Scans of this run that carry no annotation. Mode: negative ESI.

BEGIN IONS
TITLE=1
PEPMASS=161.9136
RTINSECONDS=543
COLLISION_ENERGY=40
115.921 100
161.914 16
100.048 8
58.038 5
57.034 4
99.045 2
99.926 2
59.014 2
61.988 2
102.027 1
END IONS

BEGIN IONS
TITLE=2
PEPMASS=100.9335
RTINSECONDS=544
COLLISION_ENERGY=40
100.933 100
73.029 17
82.959 10
END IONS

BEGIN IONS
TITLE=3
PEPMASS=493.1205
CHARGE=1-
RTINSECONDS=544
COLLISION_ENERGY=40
330.025 100
312.999 98
347.051 60
145.063 53
185.971 44
223.001 33
128.035 29
90.934 24
108.961 21
END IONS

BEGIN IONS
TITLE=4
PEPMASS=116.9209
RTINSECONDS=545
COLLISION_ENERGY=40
99.926 100
100.926 3
END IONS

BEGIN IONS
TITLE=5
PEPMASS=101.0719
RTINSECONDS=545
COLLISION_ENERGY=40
73.029 100
59.014 56
END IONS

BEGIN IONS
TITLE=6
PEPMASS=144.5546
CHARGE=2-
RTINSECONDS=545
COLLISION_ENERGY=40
127.051 100
128.035 40
109.041 40
84.045 29
74.025 18
101.072 16
125.036 14
58.030 7
82.030 6
72.009 5
86.025 5
99.056 4
67.030 4
97.041 3
98.025 3
107.025 2
70.030 1
72.993 1
142.038 1
64.078 1
END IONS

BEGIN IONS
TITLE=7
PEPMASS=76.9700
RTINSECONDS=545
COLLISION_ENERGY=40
76.970 100
59.967 3
59.985 1
END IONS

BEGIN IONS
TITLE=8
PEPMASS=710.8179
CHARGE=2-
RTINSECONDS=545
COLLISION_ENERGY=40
710.818 100
701.811 48
127.052 33
184.073 30
246.110 11
692.808 9
128.035 8
304.236 7
304.283 7
578.257 6
186.125 6
116.071 6
587.263 5
231.278 5
217.914 5
190.429 5
688.800 5
308.153 4
189.979 4
END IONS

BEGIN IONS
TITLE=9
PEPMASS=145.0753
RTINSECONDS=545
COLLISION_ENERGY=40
127.051 100
128.035 68
109.041 53
84.045 44
137.003 33
55.054 29
END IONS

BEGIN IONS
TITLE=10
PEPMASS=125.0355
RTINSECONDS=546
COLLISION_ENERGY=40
125.036 100
79.957 71
82.030 30
107.952 27
62.028 26
76.046 25
END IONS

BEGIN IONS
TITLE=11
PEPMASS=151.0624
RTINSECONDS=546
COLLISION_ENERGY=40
106.070 100
136.017 58
133.053 47
151.063 36
91.019 8
121.029 6
93.034 5
108.021 4
92.027 3
107.050 3
99.985 2
119.014 2
107.066 2
END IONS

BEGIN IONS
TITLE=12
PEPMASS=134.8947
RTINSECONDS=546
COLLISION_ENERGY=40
134.895 100
107.050 8
99.926 7
93.034 5
END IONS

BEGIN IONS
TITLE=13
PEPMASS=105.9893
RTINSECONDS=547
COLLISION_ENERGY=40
59.996 100
78.959 16
105.989 13
END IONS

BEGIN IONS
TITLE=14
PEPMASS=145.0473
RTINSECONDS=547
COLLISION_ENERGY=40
127.052 100
100.721 30
58.568 28
56.153 28
87.079 26
END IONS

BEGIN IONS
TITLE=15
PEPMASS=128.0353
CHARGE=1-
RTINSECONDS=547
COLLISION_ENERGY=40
69.363 100
END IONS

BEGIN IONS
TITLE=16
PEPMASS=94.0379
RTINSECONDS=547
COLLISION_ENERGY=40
94.038 100
76.970 31
66.035 9
83.057 2
END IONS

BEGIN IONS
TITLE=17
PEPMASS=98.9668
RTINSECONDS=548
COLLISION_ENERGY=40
71.014 100
57.034 92
83.093 68
65.043 59
END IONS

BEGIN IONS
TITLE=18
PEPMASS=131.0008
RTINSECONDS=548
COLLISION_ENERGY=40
62.964 100
80.975 31
78.959 12
75.938 3
END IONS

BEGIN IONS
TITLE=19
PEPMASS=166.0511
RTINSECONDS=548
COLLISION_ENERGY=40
166.054 100
79.957 56
80.965 5
150.009 2
136.053 2
68.996 1
136.007 1
99.925 1
121.029 1
END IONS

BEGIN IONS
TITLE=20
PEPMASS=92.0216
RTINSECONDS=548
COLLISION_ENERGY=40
75.990 100
74.991 29
75.994 19
74.924 5
END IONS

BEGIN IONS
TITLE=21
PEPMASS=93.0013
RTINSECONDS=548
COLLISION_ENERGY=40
65.040 100
74.991 92
76.988 50
73.011 45
93.002 28
END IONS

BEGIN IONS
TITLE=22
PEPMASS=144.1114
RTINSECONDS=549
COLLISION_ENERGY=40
144.112 100
99.926 95
127.052 77
66.352 43
END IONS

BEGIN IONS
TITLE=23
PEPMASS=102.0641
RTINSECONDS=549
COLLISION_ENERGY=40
73.177 100
78.157 95
90.167 88
77.809 87
END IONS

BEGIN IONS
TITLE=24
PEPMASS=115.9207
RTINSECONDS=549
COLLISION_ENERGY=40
115.921 100
99.926 34
74.662 1
64.516 1
61.280 1
END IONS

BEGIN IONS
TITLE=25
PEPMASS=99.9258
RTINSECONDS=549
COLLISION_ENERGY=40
99.926 100
88.757 2
84.704 2
79.112 2
END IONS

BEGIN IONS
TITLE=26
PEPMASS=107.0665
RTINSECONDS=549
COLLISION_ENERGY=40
107.067 100
65.058 31
END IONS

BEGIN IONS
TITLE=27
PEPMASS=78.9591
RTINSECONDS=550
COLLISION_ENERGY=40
78.959 100
78.919 8
END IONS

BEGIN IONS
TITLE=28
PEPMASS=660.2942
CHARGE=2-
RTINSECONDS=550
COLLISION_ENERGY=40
660.296 100
651.290 94
578.255 41
127.051 32
145.062 28
301.919 16
219.354 15
469.134 15
128.035 15
538.431 15
973.754 15
135.119 13
161.095 13
END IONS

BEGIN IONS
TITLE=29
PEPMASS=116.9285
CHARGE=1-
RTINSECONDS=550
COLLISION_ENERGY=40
100.926 100
101.924 8
75.898 4
91.014 4
END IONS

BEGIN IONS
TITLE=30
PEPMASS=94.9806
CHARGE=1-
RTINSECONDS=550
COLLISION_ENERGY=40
77.970 100
76.970 2
55.990 2
79.958 1
END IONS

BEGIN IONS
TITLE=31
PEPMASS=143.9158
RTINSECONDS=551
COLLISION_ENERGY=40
99.926 100
109.667 31
121.601 28
END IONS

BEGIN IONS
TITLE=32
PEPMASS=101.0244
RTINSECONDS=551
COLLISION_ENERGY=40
73.029 100
END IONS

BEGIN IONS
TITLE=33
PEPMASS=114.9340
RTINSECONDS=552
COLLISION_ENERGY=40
114.934 100
97.931 29
67.370 5
52.111 4
72.406 4
END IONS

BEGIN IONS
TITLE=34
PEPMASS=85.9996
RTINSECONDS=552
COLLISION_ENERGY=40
86.000 100
75.875 7
54.812 7
66.097 6
END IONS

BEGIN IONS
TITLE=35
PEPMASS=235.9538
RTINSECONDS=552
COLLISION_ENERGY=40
61.988 100
221.150 31
206.129 3
177.094 3
220.146 3
172.942 2
55.004 2
END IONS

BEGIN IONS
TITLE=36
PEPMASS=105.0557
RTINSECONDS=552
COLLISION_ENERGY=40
59.014 100
73.733 92
62.930 82
53.688 74
END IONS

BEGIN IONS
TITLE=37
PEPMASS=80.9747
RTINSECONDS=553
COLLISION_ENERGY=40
78.959 100
80.975 82
62.964 6
END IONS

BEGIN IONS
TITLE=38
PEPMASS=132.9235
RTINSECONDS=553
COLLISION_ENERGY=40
115.921 100
76.079 13
END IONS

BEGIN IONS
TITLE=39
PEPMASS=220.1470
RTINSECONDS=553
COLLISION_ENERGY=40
220.148 100
205.123 29
148.053 6
55.037 1
116.929 1
99.046 1
55.047 1
55.045 1
120.889 1
126.972 1
55.039 1
END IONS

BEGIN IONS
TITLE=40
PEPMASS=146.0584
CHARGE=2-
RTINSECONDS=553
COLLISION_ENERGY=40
102.056 100
128.035 47
58.369 9
221.942 9
101.107 9
224.677 9
51.305 8
52.799 8
65.520 8
62.008 8
END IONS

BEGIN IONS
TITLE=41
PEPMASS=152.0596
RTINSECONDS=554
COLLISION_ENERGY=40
107.066 100
134.049 54
152.059 34
122.037 11
88.040 2
89.043 1
END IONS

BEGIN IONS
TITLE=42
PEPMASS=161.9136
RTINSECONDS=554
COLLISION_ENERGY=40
115.921 100
161.914 16
78.959 2
61.988 2
144.891 1
99.926 1
END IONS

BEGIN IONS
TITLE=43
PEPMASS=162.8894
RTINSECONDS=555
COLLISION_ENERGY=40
78.959 100
80.975 33
116.921 5
101.024 2
133.066 1
145.891 1
END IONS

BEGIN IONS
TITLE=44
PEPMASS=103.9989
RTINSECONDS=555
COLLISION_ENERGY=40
60.009 100
76.354 55
87.771 49
END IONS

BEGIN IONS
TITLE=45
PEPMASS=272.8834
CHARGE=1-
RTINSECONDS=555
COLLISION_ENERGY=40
116.929 100
272.883 34
254.873 3
236.862 3
99.926 3
END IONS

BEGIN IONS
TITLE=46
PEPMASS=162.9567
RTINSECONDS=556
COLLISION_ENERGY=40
78.959 100
80.975 41
116.921 4
END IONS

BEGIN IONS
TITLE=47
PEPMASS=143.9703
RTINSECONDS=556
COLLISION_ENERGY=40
99.926 100
99.009 35
73.094 33
END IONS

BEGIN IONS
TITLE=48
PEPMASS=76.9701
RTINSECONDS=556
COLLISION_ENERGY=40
76.970 100
59.967 3
59.985 1
END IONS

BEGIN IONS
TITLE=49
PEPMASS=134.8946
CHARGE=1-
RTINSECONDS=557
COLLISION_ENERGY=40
134.895 100
93.034 7
90.923 5
107.050 5
90.933 5
59.011 4
END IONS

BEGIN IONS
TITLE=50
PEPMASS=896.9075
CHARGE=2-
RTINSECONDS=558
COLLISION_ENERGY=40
896.906 100
887.900 84
888.405 25
127.051 21
264.063 15
184.073 12
131.083 11
878.897 11
282.074 10
128.034 9
173.105 7
887.709 6
167.046 6
243.182 6
554.273 5
1686.374 5
1302.537 5
141.068 5
865.903 4
145.861 4
288.469 4
152.237 4
632.266 4
END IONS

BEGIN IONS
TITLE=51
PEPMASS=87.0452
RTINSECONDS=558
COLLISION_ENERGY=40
87.045 100
78.959 17
65.481 4
END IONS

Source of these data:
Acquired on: Thermo Q Exactive HF-X Orbitrap
Study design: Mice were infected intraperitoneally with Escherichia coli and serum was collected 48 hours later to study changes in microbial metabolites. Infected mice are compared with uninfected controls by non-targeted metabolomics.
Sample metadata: run type: pooled QC; method: negative ion data-dependent MS/MS; material: Blood (serum); chromatography: HILIC; SeQuant ZIC- pHILIC (150 x 2.1mm,5um)
Project: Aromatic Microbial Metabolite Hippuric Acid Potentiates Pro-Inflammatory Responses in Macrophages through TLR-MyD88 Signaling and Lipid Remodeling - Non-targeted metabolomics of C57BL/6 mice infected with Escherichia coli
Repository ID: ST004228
